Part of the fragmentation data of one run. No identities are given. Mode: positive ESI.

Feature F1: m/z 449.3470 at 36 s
73.0781 = 1, 74.0998 = 13, 105.0697 = 1, 133.0916 = 1, 302.1833 = 2, 337.0244 = 1, 376.2614 = 22, 388.1741 = 3, 393.0882 = 7, 449.3501 = 100

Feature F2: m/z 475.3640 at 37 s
59.0632 = 5, 83.0871 = 1, 100.1145 = 7, 302.1895 = 3, 376.2595 = 73, 415.2094 = 3, 473.8257 = 2, 475.3649 = 100

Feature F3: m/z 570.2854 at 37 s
116.9692 = 13, 152.9906 = 2, 195.0361 = 98, 376.2540 = 4, 570.2881 = 100

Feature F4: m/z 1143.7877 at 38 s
376.2598 = 55, 393.2862 = 100, 751.5087 = 28, 768.5350 = 80, 1143.7836 = 18

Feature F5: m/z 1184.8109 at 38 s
376.2578 = 6, 393.2859 = 4, 434.3119 = 100, 809.5606 = 31, 1184.8136 = 12

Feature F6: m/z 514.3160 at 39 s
55.0583 = 1, 83.0867 = 1, 100.1142 = 16, 119.0872 = 6, 135.0825 = 2, 281.1400 = 3, 415.2126 = 11, 454.1553 = 2, 514.3165 = 100

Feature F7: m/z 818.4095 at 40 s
119.0870 = 10, 135.0827 = 3, 267.1205 = 2, 281.1413 = 6, 376.2581 = 4, 387.1808 = 26, 397.2016 = 3, 404.2048 = 12, 415.2116 = 100, 432.2368 = 56, 818.4066 = 22

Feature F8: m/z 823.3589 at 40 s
409.1620 = 26, 437.1927 = 100, 823.3601 = 28

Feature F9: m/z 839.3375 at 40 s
425.1346 = 28, 453.1666 = 100, 839.3377 = 12

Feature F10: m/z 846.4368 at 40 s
119.0866 = 10, 135.0814 = 3, 281.1387 = 6, 415.2114 = 100, 432.2387 = 52, 846.4419 = 22

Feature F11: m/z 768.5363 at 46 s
376.2598 = 100, 393.2860 = 53, 751.5083 = 9, 768.5319 = 16

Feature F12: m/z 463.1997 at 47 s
59.0627 = 36, 88.0752 = 4, 119.0883 = 3, 120.0887 = 2, 195.0370 = 3, 292.1969 = 2, 298.9572 = 1, 302.1805 = 1, 338.8883 = 2, 342.0060 = 1, 342.0229 = 2, 347.2632 = 1, 349.3037 = 1, 376.2590 = 45, 380.9717 = 1, 384.8814 = 1, 386.8359 = 1, 399.3206 = 4, 407.0958 = 3, 409.3036 = 2, 417.3388 = 3, 418.2233 = 3, 427.3257 = 7, 430.0843 = 5, 445.3296 = 7, 445.3591 = 4, 446.1172 = 5, 463.1967 = 100

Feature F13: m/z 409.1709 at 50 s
207.1138 = 2, 224.1375 = 2, 308.1970 = 10, 346.2820 = 1, 356.0701 = 1, 356.2619 = 1, 374.2437 = 8, 392.2553 = 32, 409.1728 = 100

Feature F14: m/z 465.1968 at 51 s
59.0627 = 7, 165.0305 = 4, 195.0373 = 5, 297.1293 = 4, 301.2025 = 2, 353.1965 = 3, 354.1916 = 13, 361.2400 = 5, 376.2555 = 2, 387.3289 = 2, 392.1106 = 2, 392.1456 = 6, 405.2350 = 7, 411.3291 = 4, 423.2404 = 3, 429.3180 = 3, 429.3388 = 4, 429.3584 = 2, 447.2085 = 3, 447.3469 = 19, 448.2078 = 100, 448.3266 = 2, 465.1958 = 18

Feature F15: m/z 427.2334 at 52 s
59.0628 = 42, 324.3388 = 1, 363.3417 = 2, 391.3161 = 3, 409.3059 = 1, 409.3242 = 1, 410.2081 = 3, 410.2258 = 2, 427.2341 = 100

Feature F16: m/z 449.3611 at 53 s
57.0717 = 4, 59.0627 = 4, 74.0983 = 2, 83.0501 = 4, 147.1179 = 3, 175.0166 = 2, 189.1624 = 2, 195.0350 = 2, 260.9923 = 20, 336.9947 = 2, 337.0240 = 52, 376.2625 = 4, 389.3322 = 8, 393.0873 = 100, 403.3484 = 3, 413.3366 = 8, 413.3588 = 2, 431.3476 = 10, 432.3229 = 3

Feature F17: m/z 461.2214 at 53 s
119.0893 = 55, 120.0904 = 40, 136.0854 = 4, 165.0330 = 12, 195.0384 = 4, 208.1022 = 18, 241.0662 = 20, 353.1823 = 36, 353.1983 = 12, 353.2147 = 18, 364.3055 = 18, 405.1168 = 25, 405.1321 = 38, 415.2139 = 14, 416.2166 = 100, 444.2883 = 27

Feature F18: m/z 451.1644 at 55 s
59.0624 = 1, 117.0124 = 2, 119.0868 = 2, 120.0907 = 2, 165.0318 = 2, 175.0143 = 8, 211.1714 = 1, 231.0785 = 4, 275.0697 = 2, 275.0795 = 2, 321.0216 = 1, 321.0327 = 1, 331.1300 = 30, 339.0400 = 4, 369.1859 = 2, 369.2136 = 1, 377.0898 = 8, 387.1910 = 12, 390.9644 = 6, 391.1688 = 2, 393.8473 = 1, 395.0990 = 38, 408.9753 = 1, 433.1508 = 18, 433.1876 = 2, 434.1443 = 2, 434.1758 = 7, 451.1642 = 100

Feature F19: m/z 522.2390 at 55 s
260.9920 = 6, 337.0250 = 11, 393.0861 = 41, 449.1481 = 100, 505.2136 = 7, 522.2369 = 13

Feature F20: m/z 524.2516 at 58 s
331.1302 = 12, 339.0367 = 3, 377.0936 = 6, 387.1913 = 9, 395.1009 = 23, 433.1554 = 7, 451.1634 = 100, 507.2250 = 6, 524.2515 = 11

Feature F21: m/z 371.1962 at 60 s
59.0589 = 4, 59.0640 = 23, 116.9705 = 36, 148.8875 = 3, 175.0150 = 62, 195.0315 = 24, 268.2609 = 49, 293.1809 = 43, 315.1383 = 100, 328.9999 = 21

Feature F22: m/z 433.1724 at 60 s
119.0847 = 86, 120.0940 = 7, 135.0798 = 7, 195.0346 = 4, 239.0600 = 5, 398.2064 = 19, 416.2151 = 67, 433.1752 = 100

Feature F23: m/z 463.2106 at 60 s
59.0631 = 22, 184.0747 = 1, 298.9569 = 2, 380.9572 = 3, 403.1275 = 2, 430.0841 = 1, 444.8475 = 3, 445.3284 = 1, 446.1238 = 2, 463.2114 = 100

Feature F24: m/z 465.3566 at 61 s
59.0626 = 42, 81.0715 = 4, 119.0938 = 4, 147.0651 = 2, 165.0300 = 3, 195.0342 = 2, 197.1334 = 4, 279.2357 = 7, 301.0323 = 5, 313.2566 = 3, 321.2365 = 5, 349.0994 = 6, 354.1821 = 4, 361.2342 = 4, 391.3432 = 4, 401.3612 = 6, 404.9829 = 6, 405.1707 = 15, 405.2357 = 6, 411.3255 = 17, 419.3474 = 8, 429.3328 = 32, 429.3571 = 4, 447.3195 = 8, 447.3405 = 24, 447.3647 = 4, 448.2092 = 14, 465.3529 = 100

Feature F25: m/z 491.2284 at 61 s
59.0637 = 23, 286.2470 = 1, 323.0971 = 4, 368.8762 = 2, 387.2553 = 7, 431.1824 = 1, 437.3646 = 3, 455.3558 = 7, 473.0152 = 3, 473.3572 = 12, 473.3713 = 3, 491.2325 = 100

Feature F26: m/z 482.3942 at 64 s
133.0844 = 12, 149.0944 = 4, 161.1334 = 6, 173.1344 = 4, 177.1151 = 3, 182.0597 = 5, 195.0342 = 8, 245.2366 = 7, 279.2348 = 29, 283.1747 = 60, 305.2611 = 8, 319.2260 = 3, 331.2543 = 13, 383.3207 = 5, 387.3164 = 10, 401.3365 = 8, 401.3506 = 5, 411.3139 = 9, 411.3315 = 21, 419.2966 = 4, 419.3299 = 11, 422.2351 = 4, 423.1327 = 8, 425.1125 = 5, 429.3380 = 70, 447.3421 = 95, 465.3581 = 71, 482.4012 = 100

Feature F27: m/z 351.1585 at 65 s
165.0753 = 6, 193.0631 = 42, 221.0971 = 4, 230.2429 = 7, 231.0768 = 7, 233.0643 = 5, 259.0687 = 8, 277.0887 = 100, 351.1564 = 12

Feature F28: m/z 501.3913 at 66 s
59.0619 = 2, 145.1052 = 2, 178.9949 = 2, 298.9501 = 2, 343.2489 = 4, 375.9751 = 1, 445.1584 = 5, 448.3414 = 13, 501.3888 = 100

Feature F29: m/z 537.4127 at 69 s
105.0696 = 15, 133.0635 = 12, 223.1644 = 8, 224.1681 = 13, 259.0663 = 14, 277.2089 = 20, 279.1218 = 6, 280.1278 = 12, 281.0375 = 8, 282.0516 = 8, 343.2520 = 22, 356.2599 = 8, 393.0919 = 7, 399.1778 = 8, 400.1688 = 11, 406.3136 = 5, 417.2902 = 5, 450.1520 = 15, 483.3900 = 9, 492.3569 = 6, 501.3966 = 20, 502.3975 = 60, 519.3939 = 26, 519.4302 = 8, 520.2048 = 7, 520.2406 = 100, 520.4214 = 8, 537.4047 = 58

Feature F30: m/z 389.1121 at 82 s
116.9683 = 29, 134.9786 = 5, 195.0360 = 100, 207.0323 = 3, 223.0644 = 5, 281.0555 = 2, 371.0551 = 21

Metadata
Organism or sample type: Homo sapiens
Study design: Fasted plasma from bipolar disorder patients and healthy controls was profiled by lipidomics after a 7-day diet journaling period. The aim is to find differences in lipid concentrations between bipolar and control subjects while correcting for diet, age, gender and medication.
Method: positive mode QTOF
Clinical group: healthy control
Material: fasted plasma
Dataset: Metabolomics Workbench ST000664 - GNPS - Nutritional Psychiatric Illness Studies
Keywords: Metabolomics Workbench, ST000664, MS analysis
